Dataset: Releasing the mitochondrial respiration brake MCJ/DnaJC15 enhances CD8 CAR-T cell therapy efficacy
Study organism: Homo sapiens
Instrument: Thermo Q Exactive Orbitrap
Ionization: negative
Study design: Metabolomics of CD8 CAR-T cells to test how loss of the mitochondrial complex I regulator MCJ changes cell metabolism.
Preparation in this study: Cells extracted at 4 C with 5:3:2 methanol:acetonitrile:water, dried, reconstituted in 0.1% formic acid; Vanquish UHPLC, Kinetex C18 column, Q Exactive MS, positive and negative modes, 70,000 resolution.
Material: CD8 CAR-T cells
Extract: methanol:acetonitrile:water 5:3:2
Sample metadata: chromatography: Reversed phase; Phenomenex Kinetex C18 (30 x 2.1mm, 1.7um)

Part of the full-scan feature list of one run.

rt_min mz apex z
0.70 208.845 2.2e3 -
0.70 127.075 2.0e3 -
0.70 156.911 1.9e3 -
0.71 179.841 3.1e3 -
0.71 210.931 2.8e3 -
0.71 224.913 2.4e3 -
0.71 724.481 2.3e3 -
0.71 263.097 2.0e3 -
0.71 259.999 1.9e3 -
0.72 330.291 2.6e3 -
0.72 618.484 1.7e3 -
0.72 159.941 1.6e3 -
0.73 149.045 4.7e3 -
0.73 821.646 4.0e3 -
0.73 196.811 3.4e3 -
0.73 376.297 3.1e3 -
0.73 468.288 2.9e3 -
0.73 233.861 2.8e3 -
0.73 138.066 2.3e3 -
0.73 212.839 1.7e3 -
0.74 747.478 4.6e3 2
0.74 443.242 4.1e3 -
0.74 831.675 3.9e3 1
0.74 81.033 1.6e3 -
0.74 688.582 1.6e3 -
0.75 242.176 5.0e3 -
0.75 570.104 2.7e3 -
0.75 788.672 2.5e3 -
0.75 101.923 2.3e3 -
0.75 723.980 3.8e3 -
0.75 112.054 3.4e3 -
0.75 153.029 2.2e3 -
0.76 266.804 3.7e3 -
0.76 449.294 3.1e3 -
0.76 189.861 2.5e3 -
0.76 178.071 2.4e3 -
0.76 126.066 2.2e3 -
0.76 187.884 2.0e3 -
0.76 203.799 1.8e3 -
0.77 193.857 5.0e3 -
0.77 429.213 3.9e3 -
0.77 270.798 3.7e3 -
0.77 173.081 3.4e3 -
0.77 259.936 2.8e3 -
0.77 161.913 2.7e3 -
0.77 208.845 2.2e3 -
0.77 155.865 2.2e3 -
0.77 533.351 2.2e3 -
0.77 112.003 1.6e3 -
0.78 474.387 4.6e3 -
0.78 177.844 3.5e3 -
0.78 287.994 2.8e3 -
0.78 421.281 2.6e3 -
0.78 130.938 2.3e3 -
0.79 89.027 4.1e3 -
0.79 143.990 1.8e3 -
0.79 94.979 1.7e3 -
0.79 702.597 1.6e3 -
0.79 280.978 1.4e3 -
0.80 145.031 3.4e3 -
0.80 91.938 2.2e3 -
0.80 186.886 2.1e3 -
0.80 147.019 1.9e3 -
0.80 166.061 2.7e3 -
0.80 115.928 2.2e3 -
0.81 250.834 3.1e3 -
0.81 158.126 2.2e3 -
0.81 105.953 2.1e3 -
0.81 157.076 1.5e3 -
0.82 139.050 1.7e3 -
0.82 93.033 1.7e3 -
0.82 188.883 1.6e3 -
0.83 142.974 3.5e3 -
0.83 149.944 2.1e3 -
0.83 115.013 1.7e3 -
0.84 216.853 2.6e3 -
0.84 127.033 2.2e3 -
0.85 336.842 4.0e3 -
0.85 185.968 1.8e3 -
0.85 179.034 1.4e3 -
0.86 318.876 3.0e3 -
0.86 266.905 3.0e3 -
0.86 320.873 2.4e3 -
0.86 340.836 2.2e3 -
0.86 391.315 1.8e3 -
0.86 138.030 1.6e3 -
0.86 221.852 3.1e3 -
0.86 233.861 2.5e3 -
0.86 195.138 1.8e3 -
0.86 132.037 1.8e3 -
0.86 353.008 1.3e3 -
0.87 271.835 5.1e3 -
0.87 191.860 5.0e3 -
0.87 269.838 4.8e3 -
0.87 221.842 4.3e3 -
0.87 494.123 3.7e3 -
0.87 265.769 3.6e3 -
0.87 473.220 2.9e3 -
0.87 140.911 2.2e3 -
0.87 141.927 1.9e3 -
0.87 89.046 1.8e3 -
0.88 148.905 1.8e3 -
0.88 262.775 1.5e3 -
0.89 226.911 2.4e3 -
0.89 69.008 1.7e3 -
0.90 193.857 3.8e3 -
0.90 149.045 3.6e3 -
0.90 115.926 3.4e3 -
0.90 160.954 2.5e3 -
0.90 141.054 2.2e3 -
0.90 223.929 2.1e3 -
0.90 178.814 1.6e3 -
0.90 159.868 1.6e3 -
0.91 224.803 2.4e3 -
0.91 155.865 2.0e3 -
0.91 207.044 2.0e3 -
0.91 154.989 1.5e3 -
0.92 145.922 4.9e3 -
0.92 715.170 1.9e3 -
0.92 87.018 1.9e3 -
0.92 111.030 1.7e3 -
0.92 114.919 1.6e3 -
0.92 677.550 1.5e3 -
0.92 115.956 1.4e3 -
0.92 450.296 1.3e3 -
0.92 313.880 1.9e3 -
0.92 161.041 1.9e3 -
0.93 112.921 4.9e3 -
0.93 701.594 4.5e3 -
0.93 822.648 2.6e3 -
0.93 221.060 1.4e3 -
0.94 235.858 1.7e3 -
0.94 845.690 1.7e3 -
0.94 187.884 1.2e3 -
0.95 723.980 3.2e3 -
0.95 511.359 2.3e3 -
0.96 929.767 4.8e3 1
0.97 617.482 4.4e3 1
0.97 831.675 4.3e3 -
0.97 821.647 4.2e3 -
0.97 702.597 3.0e3 -
0.97 823.647 2.8e3 -
0.97 520.393 2.5e3 -
0.97 159.941 1.6e3 -
0.97 149.993 5.1e3 -
0.97 174.950 4.9e3 -
0.97 593.373 1.9e3 -
0.97 221.154 1.7e3 -
0.98 147.945 4.6e3 -
0.98 132.959 2.8e3 -
